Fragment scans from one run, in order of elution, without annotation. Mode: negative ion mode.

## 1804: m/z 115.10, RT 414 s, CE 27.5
(70.95,5)
(97.15,23)
(114.99,999)

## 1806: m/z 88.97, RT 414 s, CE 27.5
(88.97,999)

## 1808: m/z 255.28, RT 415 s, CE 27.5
(114.92,43)
(126.98,25)
(139.09,76)
(198.79,27)
(210.22,33)
(211.05,297)
(211.96,27)
(224.20,77)
(232.82,75)
(233.56,23)
(236.89,999)
(238.01,305)
(245.78,195)
(246.59,113)
(255.15,843)

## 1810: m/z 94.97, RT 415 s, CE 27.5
(93.88,97)
(94.90,999)

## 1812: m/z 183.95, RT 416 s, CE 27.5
(69.01,71)
(72.13,39)
(73.13,34)
(74.11,32)
(85.00,20)
(86.84,24)
(88.99,425)
(93.25,33)
(96.11,49)
(101.08,43)
(107.36,37)
(109.12,26)
(113.16,32)
(121.12,36)
(121.87,31)
(124.05,55)
(124.97,81)
(127.21,36)
(139.08,999)
(140.07,53)
(147.18,37)
(150.88,46)
(155.10,129)
(155.98,75)
(165.03,635)
(166.05,185)
(173.83,87)
(176.13,33)

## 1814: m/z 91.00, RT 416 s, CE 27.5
(58.94,42)
(70.87,74)
(88.97,27)
(90.92,999)

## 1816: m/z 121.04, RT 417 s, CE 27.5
(76.92,33)
(120.93,999)

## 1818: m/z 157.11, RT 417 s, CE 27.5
(74.94,8)
(97.91,6)
(98.97,37)
(101.03,28)
(102.00,9)
(110.98,15)
(112.06,8)
(113.01,105)
(127.84,8)
(128.92,12)
(135.95,8)
(138.07,28)
(139.06,59)
(157.05,999)

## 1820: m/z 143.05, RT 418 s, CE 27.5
(99.00,36)
(99.98,20)
(114.08,15)
(124.01,8)
(124.87,30)
(142.96,999)

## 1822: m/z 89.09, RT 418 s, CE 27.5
(88.04,92)
(88.99,999)

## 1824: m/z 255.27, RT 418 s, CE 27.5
(120.23,32)
(191.99,55)
(198.82,35)
(209.81,32)
(210.99,127)
(212.00,39)
(223.31,32)
(227.27,46)
(228.27,28)
(229.09,21)
(233.92,51)
(235.41,27)
(236.90,999)
(237.89,280)
(242.09,20)
(245.64,111)
(246.41,95)
(254.93,385)

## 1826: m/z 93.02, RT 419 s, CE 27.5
(92.99,999)

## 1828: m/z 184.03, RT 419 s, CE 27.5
(69.14,45)
(84.97,73)
(88.94,822)
(91.03,20)
(91.80,27)
(95.90,77)
(97.07,35)
(98.69,21)
(101.00,336)
(109.03,80)
(109.95,52)
(111.04,24)
(112.01,34)
(114.01,29)
(119.06,163)
(120.13,62)
(122.99,117)
(123.91,79)
(133.22,24)
(137.02,181)
(138.99,999)
(140.01,224)
(141.02,200)
(150.87,52)
(153.95,23)
(154.99,85)
(162.68,65)
(165.06,904)
(165.96,318)
(167.08,57)
(169.00,43)
(184.23,54)

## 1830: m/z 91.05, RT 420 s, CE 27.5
(59.01,41)
(70.97,66)
(88.94,40)
(90.92,999)

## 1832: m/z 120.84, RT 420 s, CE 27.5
(76.96,45)
(92.91,15)
(120.91,999)

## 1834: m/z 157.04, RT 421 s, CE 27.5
(87.03,6)
(95.13,10)
(100.99,9)
(110.96,7)
(112.99,96)
(114.30,19)
(126.95,16)
(129.15,20)
(136.98,5)
(139.02,81)
(139.98,6)
(157.06,999)

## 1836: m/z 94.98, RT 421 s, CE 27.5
(94.83,999)

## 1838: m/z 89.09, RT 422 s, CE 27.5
(70.92,6)
(88.96,999)

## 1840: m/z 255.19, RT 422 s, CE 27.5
(124.19,21)
(181.26,39)
(210.10,34)
(211.16,89)
(228.03,113)
(233.78,48)
(234.97,25)
(235.82,207)
(236.90,999)
(238.07,83)
(245.16,28)
(246.06,329)
(246.96,66)
(254.83,212)

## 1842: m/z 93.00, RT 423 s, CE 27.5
(92.91,999)

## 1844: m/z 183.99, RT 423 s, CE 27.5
(58.99,24)
(69.17,29)
(89.04,919)
(93.04,136)
(96.95,53)
(100.98,234)
(102.07,69)
(108.88,183)
(112.08,20)
(112.98,48)
(114.78,49)
(119.11,59)
(120.88,79)
(125.98,27)
(135.16,35)
(137.13,54)
(137.94,42)
(139.07,999)
(139.92,218)
(146.25,48)
(153.11,98)
(155.17,245)
(156.15,52)
(165.16,939)
(166.10,185)
(167.06,74)

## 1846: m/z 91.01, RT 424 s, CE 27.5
(59.00,59)
(70.86,89)
(88.90,51)
(91.01,999)

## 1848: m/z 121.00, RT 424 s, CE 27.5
(76.87,39)
(92.93,8)
(120.95,999)

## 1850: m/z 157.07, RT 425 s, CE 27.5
(98.97,10)
(100.89,29)
(113.03,80)
(113.94,6)
(115.93,24)
(126.93,6)
(138.05,9)
(139.06,87)
(157.04,999)

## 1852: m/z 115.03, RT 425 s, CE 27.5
(70.78,14)
(97.04,29)
(115.10,999)

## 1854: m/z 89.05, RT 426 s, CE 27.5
(88.01,83)
(88.96,999)

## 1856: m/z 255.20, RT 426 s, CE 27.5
(116.23,27)
(122.40,52)
(192.14,22)
(211.03,278)
(214.22,22)
(222.15,21)
(231.98,64)
(233.25,117)
(235.82,137)
(236.98,999)
(238.12,60)
(240.90,20)
(245.22,232)
(246.30,734)
(247.03,91)
(255.23,291)

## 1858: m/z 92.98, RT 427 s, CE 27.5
(92.99,999)

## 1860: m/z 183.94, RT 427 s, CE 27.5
(68.87,54)
(72.88,48)
(87.18,103)
(88.86,521)
(93.13,58)
(95.94,60)
(98.98,26)
(101.08,117)
(109.04,127)
(110.07,99)
(111.25,33)
(112.96,93)
(121.17,77)
(122.97,78)
(125.00,133)
(127.03,33)
(133.04,34)
(139.12,652)
(139.93,27)
(140.97,105)
(153.17,57)
(155.10,123)
(164.93,999)
(166.10,119)
(183.91,91)

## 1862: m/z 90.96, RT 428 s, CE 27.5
(58.98,72)
(70.96,72)
(88.95,41)
(90.99,999)

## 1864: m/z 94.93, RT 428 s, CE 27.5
(94.01,113)
(94.90,999)

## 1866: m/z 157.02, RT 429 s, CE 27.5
(86.08,5)
(101.13,19)
(101.90,5)
(112.98,64)
(114.06,11)
(138.99,46)
(157.06,999)

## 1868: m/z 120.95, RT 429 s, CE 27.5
(76.84,14)
(92.93,22)
(120.94,999)

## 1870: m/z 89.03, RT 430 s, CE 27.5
(70.94,6)
(88.98,999)

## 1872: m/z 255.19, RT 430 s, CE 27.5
(132.98,23)
(180.91,72)
(182.93,41)
(193.00,46)
(211.15,207)
(226.97,69)
(235.92,595)
(236.79,999)
(237.73,50)
(238.41,21)
(244.84,38)
(245.78,145)
(246.60,190)
(254.95,456)

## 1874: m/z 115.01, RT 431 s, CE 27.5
(71.09,8)
(96.98,15)
(114.96,999)

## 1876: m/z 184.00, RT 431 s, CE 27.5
(56.80,80)
(69.14,79)
(71.95,22)
(87.20,65)
(88.91,590)
(100.90,36)
(107.83,66)
(109.06,189)
(110.13,95)
(112.79,33)
(121.00,38)
(122.27,83)
(122.98,38)
(125.09,50)
(129.02,31)
(133.09,28)
(134.97,31)
(137.10,30)
(139.02,999)
(140.08,226)
(141.12,169)
(147.94,35)
(150.80,49)
(155.00,75)
(156.15,32)
(164.09,33)
(165.01,664)
(166.01,200)
(167.22,43)
(167.98,105)
(170.88,40)

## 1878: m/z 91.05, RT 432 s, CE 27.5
(58.97,52)
(70.93,81)
(88.93,29)
(90.94,999)

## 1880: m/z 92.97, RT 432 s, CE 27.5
(92.98,999)

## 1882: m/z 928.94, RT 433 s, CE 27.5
(888.54,999)
(897.05,242)

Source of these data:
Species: Rattus norvegicus
Mass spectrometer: Thermo Q Exactive Orbitrap
Study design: Study of cerebral metabolite pools in rat brain after acute cocaine injection and after withdrawal following repeated cocaine, compared with controls.
Method: negative mode, reversed phase C18-PFP
Material: brain tissue
Sample: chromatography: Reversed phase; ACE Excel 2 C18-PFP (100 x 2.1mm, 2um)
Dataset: Cocaine administration and withdrawal
